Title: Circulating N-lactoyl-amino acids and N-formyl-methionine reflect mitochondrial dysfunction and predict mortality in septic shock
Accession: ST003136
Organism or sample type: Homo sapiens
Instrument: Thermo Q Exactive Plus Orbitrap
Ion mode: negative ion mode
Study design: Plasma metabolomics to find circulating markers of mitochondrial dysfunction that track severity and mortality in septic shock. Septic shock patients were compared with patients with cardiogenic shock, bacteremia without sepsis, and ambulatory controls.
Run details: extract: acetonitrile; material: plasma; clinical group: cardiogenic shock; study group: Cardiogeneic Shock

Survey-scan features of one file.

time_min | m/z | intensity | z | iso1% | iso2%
5.79 | 141.033 | 3.3e5 | - | - | -
5.79 | 97.027 | 2.0e5 | - | - | -
5.79 | 126.017 | 1.4e5 | - | - | -
5.81 | 305.038 | 6.4e5 | - | - | -
5.81 | 657.499 | 5.4e5 | - | - | -
5.81 | 616.497 | 5.1e5 | - | - | -
5.81 | 809.023 | 4.0e5 | 2 | 54 | -
5.81 | 944.007 | 3.1e5 | - | - | -
5.81 | 387.282 | 3.0e5 | - | - | -
5.81 | 914.986 | 2.1e5 | - | - | -
5.81 | 850.526 | 1.9e5 | - | - | -
5.81 | 210.000 | 1.6e5 | - | - | -
5.81 | 469.369 | 1.6e5 | - | - | -
5.81 | 371.015 | 1.5e5 | - | - | -
5.83 | 961.048 | 7.7e5 | - | - | -
5.83 | 780.001 | 6.7e5 | - | - | -
5.83 | 70.340 | 6.4e5 | - | - | -
5.83 | 305.047 | 4.7e5 | - | - | -
5.83 | 698.501 | 4.4e5 | 2 | 46 | -
5.83 | 891.025 | 3.9e5 | - | - | -
5.83 | 862.003 | 3.8e5 | - | - | -
5.83 | 171.028 | 3.3e5 | - | - | -
5.83 | 79.452 | 3.2e5 | - | - | -
5.83 | 833.486 | 2.9e5 | - | - | -
5.83 | 73.002 | 1.9e5 | - | - | -
5.83 | 569.005 | 1.5e5 | - | - | -
5.83 | 79.450 | 1.4e5 | - | - | -
5.83 | 70.451 | 1.2e5 | - | - | -
5.83 | 88.563 | 9.9e4 | - | - | -
5.84 | 223.011 | 7.6e5 | - | - | -
5.84 | 116.973 | 7.3e5 | - | - | -
5.84 | 305.203 | 5.0e5 | - | - | -
5.84 | 768.022 | 4.5e5 | - | - | -
5.84 | 121.045 | 4.4e5 | - | - | -
5.84 | 468.995 | 3.8e5 | - | - | -
5.84 | 280.979 | 2.2e5 | - | - | -
5.84 | 122.025 | 1.5e5 | - | - | -
5.84 | 263.005 | 1.3e5 | - | - | -
5.86 | 106.987 | 3.5e5 | - | - | -
5.86 | 341.109 | 3.2e5 | - | - | -
5.86 | 727.020 | 3.1e5 | - | - | -
5.86 | 118.970 | 2.9e5 | - | - | -
5.86 | 97.027 | 2.8e5 | - | - | -
5.86 | 362.982 | 2.7e5 | - | - | -
5.86 | 686.018 | 2.6e5 | - | - | -
5.86 | 374.015 | 1.7e5 | - | - | -
5.88 | 880.048 | 5.7e5 | - | - | -
5.88 | 850.024 | 2.9e5 | - | - | -
5.88 | 799.048 | 2.5e5 | - | - | -
5.88 | 469.003 | 2.5e5 | - | - | -
5.88 | 897.509 | 2.0e5 | - | - | -
5.88 | 289.012 | 1.8e5 | - | - | -
5.88 | 82.114 | 1.2e5 | - | - | -
5.90 | 495.056 | 6.3e5 | - | - | -
5.90 | 313.114 | 5.5e5 | - | - | -
5.90 | 801.088 | 4.7e5 | - | - | -
5.90 | 577.060 | 4.4e5 | - | - | -
5.90 | 743.045 | 3.1e5 | - | - | -
5.90 | 739.502 | 2.6e5 | - | - | -
5.90 | 659.063 | 2.1e5 | - | - | -
5.90 | 146.059 | 1.5e5 | - | - | -
5.90 | 222.982 | 9.9e4 | - | - | -
5.92 | 210.050 | 4.9e5 | - | - | -
5.92 | 661.042 | 4.0e5 | - | - | -
5.92 | 838.044 | 2.6e5 | - | - | -
5.92 | 616.020 | 1.8e5 | - | - | -
5.92 | 636.044 | 1.4e5 | - | - | -
5.92 | 126.006 | 1.3e5 | - | - | -
5.94 | 318.069 | 4.9e5 | - | - | -
5.94 | 304.849 | 4.7e5 | - | - | -
5.94 | 222.911 | 4.2e5 | - | - | -
5.94 | 386.777 | 2.7e5 | - | - | -
5.94 | 986.013 | 1.9e5 | - | - | -
5.94 | 468.696 | 1.5e5 | - | - | -
5.94 | 616.998 | 1.1e5 | - | - | -
5.96 | 258.047 | 4.3e5 | - | - | -
5.96 | 340.051 | 3.2e5 | - | - | -
5.96 | 176.044 | 3.0e5 | - | - | -
5.96 | 400.072 | 3.0e5 | - | - | -
5.96 | 128.005 | 2.7e5 | - | - | -
5.96 | 482.075 | 2.4e5 | - | - | -
5.96 | 227.087 | 1.6e5 | - | - | -
5.98 | 517.061 | 7.2e5 | - | - | -
5.98 | 514.051 | 5.1e5 | - | - | -
5.98 | 599.064 | 3.9e5 | - | - | -
5.98 | 144.025 | 3.6e5 | - | - | -
5.98 | 208.021 | 3.3e5 | - | - | -
5.98 | 211.031 | 3.1e5 | - | - | -
5.98 | 596.054 | 2.2e5 | - | - | -
5.98 | 422.054 | 2.1e5 | - | - | -
5.98 | 126.017 | 2.1e5 | - | - | -
6.00 | 681.067 | 2.6e5 | - | - | -
6.00 | 920.046 | 2.4e5 | - | - | -
6.00 | 554.041 | 2.1e5 | - | - | -
6.00 | 234.070 | 1.7e5 | - | - | -
6.00 | 432.203 | 1.6e5 | - | - | -
6.02 | 295.052 | 6.3e5 | - | - | -
6.02 | 140.994 | 5.9e5 | - | - | -
6.02 | 377.056 | 5.2e5 | - | - | -
6.02 | 459.059 | 4.0e5 | - | - | -
